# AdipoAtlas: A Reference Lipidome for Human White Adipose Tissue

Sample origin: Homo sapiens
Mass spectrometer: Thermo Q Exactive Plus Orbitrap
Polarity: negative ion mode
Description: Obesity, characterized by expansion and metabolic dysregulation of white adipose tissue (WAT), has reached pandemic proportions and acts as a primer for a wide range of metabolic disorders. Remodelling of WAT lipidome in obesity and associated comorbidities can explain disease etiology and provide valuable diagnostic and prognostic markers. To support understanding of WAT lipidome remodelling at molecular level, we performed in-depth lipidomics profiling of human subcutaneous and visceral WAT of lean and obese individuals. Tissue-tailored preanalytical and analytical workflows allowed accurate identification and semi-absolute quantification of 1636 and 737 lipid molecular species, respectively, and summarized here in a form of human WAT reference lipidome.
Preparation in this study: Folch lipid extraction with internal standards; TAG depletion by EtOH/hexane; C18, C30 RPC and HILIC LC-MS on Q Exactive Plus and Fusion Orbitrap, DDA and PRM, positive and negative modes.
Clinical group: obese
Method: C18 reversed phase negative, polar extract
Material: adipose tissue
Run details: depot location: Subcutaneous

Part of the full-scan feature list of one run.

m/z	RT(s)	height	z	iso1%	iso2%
588.898	459	9.5e4	-	-	-
424.912	459	7.9e4	-	-	-
462.879	459	7.1e4	-	-	-
259.934	459	6.2e4	-	-	-
492.899	459	5.7e4	-	-	-
364.938	459	4.0e4	-	-	-
166.924	460	9.7e4	-	-	-
592.837	462	3.6e4	-	-	-
297.243	464	4.8e4	-	-	-
361.181	466	4.0e4	-	-	-
356.130	466	3.7e4	-	-	-
561.122	466	3.2e4	-	-	-
227.202	468	4.2e4	-	-	-
176.901	468	3.3e4	-	-	-
298.887	471	3.8e4	-	-	-
375.185	471	3.1e4	-	-	-
395.220	472	8.0e4	1	29	-
327.233	473	9.9e5	1	26	3
525.178	473	3.3e4	-	-	-
370.296	474	3.4e4	-	-	-
463.208	475	4.2e4	1	32	-
404.302	477	3.5e4	-	-	-
160.976	478	9.1e4	-	-	-
695.416	479	6.6e4	1	42	-
393.214	479	4.1e4	-	-	-
387.197	481	7.0e4	-	-	-
271.228	481	6.2e4	-	-	-
519.150	481	4.4e4	-	-	-
571.160	481	3.6e4	1	31	-
655.125	481	3.5e4	-	-	-
587.138	482	7.6e4	1	24	-
435.185	482	4.1e4	-	-	-
723.112	482	4.0e4	-	-	-
451.163	482	4.1e4	-	-	-
383.175	482	3.7e4	-	-	-
382.145	483	5.5e4	-	-	-
743.438	483	5.0e4	1	52	-
733.409	483	4.8e4	1	49	-
415.192	483	4.3e4	-	-	-
649.108	483	3.7e4	-	-	-
697.432	484	2.1e5	1	44	10
253.217	484	1.4e5	-	-	-
154.919	486	5.5e4	-	-	-
569.365	487	3.8e4	-	-	-
568.362	489	1.2e5	-	-	-
502.427	491	3.9e4	1	35	-
406.273	493	3.8e4	-	-	-
416.302	493	9.0e4	1	30	-
433.191	496	8.3e4	1	23	-
637.153	496	5.6e4	-	-	-
371.220	497	1.4e5	1	25	-
439.208	497	8.1e4	1	25	-
501.178	497	7.0e4	-	-	-
299.259	497	4.1e4	-	-	-
437.212	497	4.0e4	-	-	-
507.195	497	3.6e4	-	-	-
465.207	497	3.6e4	-	-	-
485.201	497	3.5e4	-	-	-
569.166	498	5.7e4	1	29	-
433.332	498	3.3e4	-	-	-
132.869	500	3.4e4	-	-	-
160.976	501	9.2e4	-	-	-
598.854	502	5.3e4	-	-	-
368.889	502	1.7e5	-	-	-
504.864	502	9.0e4	-	-	-
216.937	503	6.0e4	-	-	-
442.894	504	1.0e5	-	-	-
656.885	504	3.8e4	-	-	-
446.906	504	4.0e5	1	9	4
520.910	504	1.7e5	-	-	-
578.869	504	4.8e4	-	-	-
158.978	505	6.1e5	-	-	-
436.877	505	1.1e5	-	-	-
430.928	505	7.1e4	-	-	-
514.893	505	3.1e5	-	-	-
362.941	505	2.4e5	-	-	-
510.881	505	8.2e4	-	-	-
160.976	505	8.2e4	-	-	-
370.887	505	6.3e4	-	-	-
215.868	505	5.5e4	-	-	-
296.890	505	5.4e4	-	-	-
284.925	505	3.6e4	-	-	-
463.896	505	3.3e4	-	-	-
297.243	506	8.3e4	1	21	-
498.916	506	4.5e4	-	-	-
712.839	506	3.7e4	-	-	-
327.921	507	4.0e4	-	-	-
568.362	513	6.7e5	1	31	-
636.349	513	1.0e5	1	28	-
413.212	513	8.1e4	1	25	-
681.140	513	5.3e4	1	31	-
441.207	513	5.0e4	-	-	-
704.337	513	4.9e4	-	-	-
675.124	513	3.3e4	-	-	-
749.128	513	3.2e4	-	-	-
613.153	514	9.3e4	1	32	-
329.249	515	3.2e5	-	-	-
393.213	515	5.5e4	-	-	-
279.233	516	1.0e6	1	19	2
349.242	516	8.8e4	-	-	-
347.220	516	7.5e4	1	22	-
330.252	516	7.2e4	-	-	-
409.191	517	1.2e5	-	-	-
461.201	517	7.6e4	1	26	-
408.161	517	5.9e4	-	-	-
570.368	517	3.7e4	-	-	-
597.176	517	3.6e4	-	-	-
483.195	517	3.3e4	-	-	-
477.178	518	1.2e5	1	22	-
545.166	518	1.0e5	1	24	-
415.208	518	5.5e4	1	25	-
551.183	518	3.3e4	-	-	-
419.180	521	3.8e4	-	-	-
480.309	523	1.0e5	1	27	-
739.443	523	7.4e4	1	58	-
504.442	523	4.4e4	1	40	-
160.976	526	9.2e4	-	-	-
397.221	526	7.1e4	-	-	-
396.218	528	2.7e5	-	-	-
372.901	530	1.4e5	-	-	-
367.264	530	3.2e4	-	-	-
160.976	536	8.8e4	-	-	-
172.958	536	4.9e4	-	-	-
256.955	537	7.7e4	-	-	-
216.937	538	5.2e4	-	-	-
176.960	544	5.1e4	-	-	-
312.875	544	4.8e4	-	-	-
430.860	544	3.3e4	-	-	-
160.976	545	8.4e4	-	-	-
216.937	545	5.6e4	-	-	-
516.442	546	1.5e5	1	39	11
146.961	546	1.9e5	-	-	-
232.915	546	1.5e5	-	-	-
474.380	546	8.9e4	1	33	-
432.865	547	3.1e4	-	-	-
329.249	548	1.8e5	1	23	-
370.887	549	6.8e4	-	-	-
305.249	552	8.9e4	-	-	-
160.976	553	9.3e4	-	-	-
299.259	553	5.0e4	1	31	-
438.874	554	4.5e4	-	-	-
539.101	555	5.0e4	-	-	-
509.190	555	4.1e4	1	30	-
313.238	555	3.9e4	-	-	-
174.952	557	3.1e4	-	-	-
328.904	559	4.0e4	-	-	-
582.881	559	2.3e5	-	-	-
650.868	559	1.2e5	1	15	-
311.934	559	5.1e4	-	-	-
786.843	559	4.3e4	-	-	-
604.872	559	4.3e4	-	-	-
506.861	559	3.8e4	-	-	-
656.825	559	3.2e4	-	-	-
644.851	560	9.2e4	-	-	-
566.903	560	4.3e4	-	-	-
515.897	560	4.1e4	-	-	-
628.873	560	4.0e4	-	-	-
724.872	560	3.2e4	-	-	-
134.866	560	4.2e5	-	-	-
304.914	560	2.3e5	-	-	-
718.855	560	7.0e4	-	-	-
317.951	560	5.9e4	-	-	-
576.864	561	1.4e5	-	-	-
470.365	561	7.0e4	1	26	-
560.886	561	5.0e4	-	-	-
640.839	561	4.5e4	-	-	-
401.925	561	4.5e4	-	-	-
666.842	561	4.1e4	-	-	-
160.976	562	8.8e4	-	-	-
181.938	562	3.1e4	-	-	-
508.876	562	1.9e5	-	-	-
443.349	562	5.6e4	-	-	-
520.849	563	5.7e4	-	-	-
395.908	563	5.2e4	-	-	-
594.854	563	3.9e4	-	-	-
780.826	563	3.2e4	-	-	-
520.910	563	2.1e5	-	-	-
430.928	563	8.8e4	-	-	-
452.862	563	6.8e4	-	-	-
646.856	563	3.3e4	-	-	-
341.306	564	1.8e5	1	23	-
384.875	564	9.0e4	-	-	-
492.899	564	6.7e4	-	-	-
400.909	564	6.0e4	-	-	-
259.934	564	5.7e4	-	-	-
656.885	564	5.7e4	-	-	-
447.909	564	5.0e4	-	-	-
284.925	564	3.9e4	-	-	-
198.923	564	3.8e4	-	-	-
379.922	564	7.1e4	-	-	-
405.268	565	7.8e4	1	21	-
216.937	568	5.8e4	-	-	-
160.976	570	8.8e4	-	-	-
121.944	570	3.4e4	-	-	-
296.890	570	6.0e4	-	-	-
296.951	570	4.1e4	-	-	-
178.978	571	5.8e5	-	-	-
464.314	571	8.8e4	1	26	-
396.891	571	4.7e4	-	-	-
225.897	571	4.2e4	-	-	-
358.861	571	3.4e4	-	-	-
265.951	571	4.8e4	-	-	-
469.913	571	3.6e4	-	-	-
169.833	571	3.1e4	-	-	-
230.900	571	3.1e4	-	-	-
168.836	572	3.5e4	-	-	-
572.851	572	7.7e4	-	-	-
462.880	572	7.2e4	-	-	-
512.878	572	3.2e4	-	-	-
158.978	573	6.4e5	-	-	-
306.919	573	2.9e5	-	-	-
197.963	573	5.8e4	-	-	-
239.949	573	3.9e4	-	-	-
227.967	573	6.1e4	-	-	-
244.888	573	6.0e4	-	-	-
160.976	574	9.0e4	-	-	-
146.966	575	1.2e5	-	-	-
453.926	575	3.4e4	-	-	-
356.924	575	6.3e4	-	-	-
451.343	576	3.2e5	1	31	6
164.927	576	3.0e5	-	-	-
228.903	576	4.5e4	-	-	-
463.896	576	4.1e4	-	-	-
217.865	576	3.3e4	-	-	-
531.883	576	3.1e4	-	-	-
519.330	576	3.1e4	-	-	-
160.842	576	3.3e4	-	-	-
148.950	577	6.1e4	-	-	-
436.877	577	1.2e5	-	-	-
514.893	578	3.8e5	-	-	-
288.936	578	1.2e5	1	14	-
504.864	578	1.1e5	-	-	-
424.911	578	7.8e4	-	-	-
363.942	578	4.7e4	-	-	-
175.969	578	3.3e4	-	-	-
295.954	578	3.3e4	-	-	-
356.888	578	3.1e4	-	-	-
129.976	578	2.9e5	-	-	-
394.891	578	1.0e5	-	-	-
234.912	579	5.3e4	-	-	-
157.012	579	8.3e4	-	-	-
333.938	580	7.7e4	-	-	-
170.833	580	4.9e4	-	-	-
444.891	580	4.6e4	-	-	-
236.759	580	3.8e4	-	-	-
378.918	580	8.8e5	-	-	-
310.931	580	7.7e5	-	-	-
384.935	580	5.0e5	1	8	-
446.906	580	4.9e5	-	-	-
226.966	580	4.4e5	-	-	-
452.923	580	3.5e5	-	-	-
362.941	580	3.0e5	-	-	-
238.932	580	2.8e5	-	-	-
294.953	580	2.7e5	-	-	-
440.889	580	2.1e5	1	12	-
368.889	580	2.1e5	-	-	-
374.906	580	1.6e5	-	-	-
442.894	580	1.3e5	-	-	-
588.898	580	1.3e5	-	-	-
240.929	580	9.0e4	-	-	-
510.881	580	8.8e4	-	-	-
530.867	580	7.9e4	-	-	-
352.912	580	6.3e4	-	-	-
598.854	580	6.1e4	-	-	-
536.884	580	5.8e4	-	-	-
498.916	580	5.6e4	-	-	-
588.837	580	5.1e4	-	-	-
712.839	580	4.6e4	-	-	-
364.938	580	4.6e4	-	-	-
327.921	580	4.4e4	-	-	-
404.882	580	3.6e4	-	-	-
119.947	581	9.4e4	-	-	-
566.834	581	3.7e4	-	-	-
364.878	581	3.1e4	-	-	-
402.885	581	4.6e4	-	-	-
300.902	582	1.5e5	-	-	-
191.946	582	1.2e5	-	-	-
308.916	582	9.7e4	-	-	-
468.896	582	7.4e4	-	-	-
578.869	582	6.1e4	-	-	-
302.899	582	5.6e4	-	-	-
228.963	583	6.4e4	-	-	-
294.885	584	3.3e4	-	-	-
305.249	584	5.9e4	-	-	-
298.887	584	4.5e4	-	-	-
167.837	585	4.4e4	-	-	-
498.847	585	3.8e4	-	-	-
216.937	585	6.0e4	-	-	-
376.903	585	5.5e4	-	-	-
354.909	585	3.3e4	-	-	-
160.976	587	1.0e5	-	-	-
173.926	587	4.3e4	-	-	-
178.978	589	6.1e5	1	4	-
475.304	589	1.7e5	-	-	-
543.292	589	1.6e5	1	28	-
611.279	589	8.7e4	1	32	-
679.266	589	5.4e4	-	-	-
673.249	589	3.5e4	-	-	-
605.262	589	3.2e4	-	-	-
407.316	589	5.3e5	1	27	-
331.264	591	2.1e5	-	-	-
372.312	591	4.9e4	-	-	-
294.103	592	6.4e4	-	-	-
519.143	592	4.8e4	-	-	-
139.040	592	4.6e4	-	-	-
476.307	592	4.6e4	-	-	-
421.245	592	1.4e5	1	23	-
533.263	592	3.9e4	-	-	-
160.976	593	9.2e4	-	-	-
332.268	593	5.1e4	-	-	-
216.937	593	4.7e4	-	-	-
215.868	593	4.6e4	-	-	-
246.936	594	3.1e4	-	-	-
521.141	597	4.2e4	-	-	-
725.128	597	3.6e4	-	-	-
651.123	597	3.2e4	-	-	-
384.161	599	5.1e4	1	20	-
467.337	600	1.0e5	1	29	-
657.140	600	5.3e4	-	-	-
573.175	600	3.5e4	-	-	-
417.207	601	4.4e4	-	-	-
389.212	601	6.0e4	-	-	-
505.188	602	3.4e4	-	-	-
527.182	602	3.2e4	-	-	-
453.178	603	1.0e5	1	27	-
385.191	603	8.8e4	1	21	-
323.220	603	6.5e4	-	-	-
589.153	603	1.0e5	1	27	-
521.165	603	8.7e4	1	25	-
437.200	603	6.7e4	1	22	-
369.213	603	4.2e4	-	-	-
437.240	604	1.1e5	1	30	-
255.233	604	4.5e5	1	18	-
146.961	606	1.8e5	-	-	-
313.078	606	5.2e4	-	-	-
532.421	606	3.1e4	-	-	-
556.383	608	3.0e5	-	-	-
602.373	608	2.2e5	1	37	-
491.404	608	1.3e5	-	-	-
558.359	608	6.8e4	-	-	-
128.959	608	3.3e4	-	-	-
156.981	609	4.3e4	-	-	-
159.939	609	3.9e4	-	-	-
488.410	609	5.1e4	-	-	-
488.414	610	1.2e5	-	-	-
893.773	610	8.9e4	-	-	-
159.975	610	8.9e4	-	-	-
117.019	610	8.6e4	-	-	-
100.905	611	1.9e5	-	-	-
468.182	611	4.0e4	-	-	-
715.444	611	3.5e4	1	58	-
411.206	612	3.2e5	1	26	-
417.223	612	1.3e5	1	28	-
349.236	612	1.2e5	1	27	-
540.357	612	4.4e4	-	-	-
468.386	612	3.3e5	1	30	5
479.194	612	2.3e5	1	24	-
557.386	612	9.0e4	-	-	-
894.776	612	5.8e4	-	-	-
122.101	612	5.4e4	-	-	-
379.147	612	4.6e4	-	-	-
794.609	612	3.8e4	1	40	-
100.933	613	3.9e5	-	-	-
116.928	613	2.6e5	-	-	-
547.181	613	1.8e5	-	-	-
504.363	613	1.0e5	1	40	36
467.390	613	9.2e4	-	-	-
724.646	613	8.9e4	1	60	-
646.427	613	7.7e4	-	-	-
553.198	613	7.6e4	1	26	-
187.942	613	7.5e4	-	-	-
536.373	613	6.7e4	1	32	22
485.211	613	6.5e4	1	31	-
531.382	613	5.6e4	1	41	-
587.312	613	4.0e4	-	-	-
489.417	613	3.6e4	-	-	-
265.148	613	3.3e4	-	-	-
299.259	613	3.1e4	-	-	-
512.393	613	3.1e4	-	-	-
327.254	613	1.3e5	1	26	-
395.229	613	1.2e5	1	31	24
293.176	613	8.8e4	1	20	-
389.176	613	6.3e4	1	29	56
101.934	613	5.7e4	-	-	-
165.019	613	3.1e4	-	-	-
164.947	614	9.7e4	-	-	-
381.145	614	3.1e4	-	-	-
158.975	614	7.7e5	-	-	-
621.185	614	6.1e4	-	-	-
615.168	615	1.4e5	1	30	-
463.216	615	1.3e5	1	34	-
434.340	615	6.8e4	1	24	40
531.204	615	6.2e4	-	-	-
443.223	615	6.0e4	1	31	-
599.191	615	5.7e4	-	-	-
381.174	615	4.3e4	-	-	-
541.164	615	3.9e4	-	-	-
783.431	615	3.5e4	-	-	-
100.933	615	3.6e5	-	-	-
444.369	615	3.1e5	1	28	6
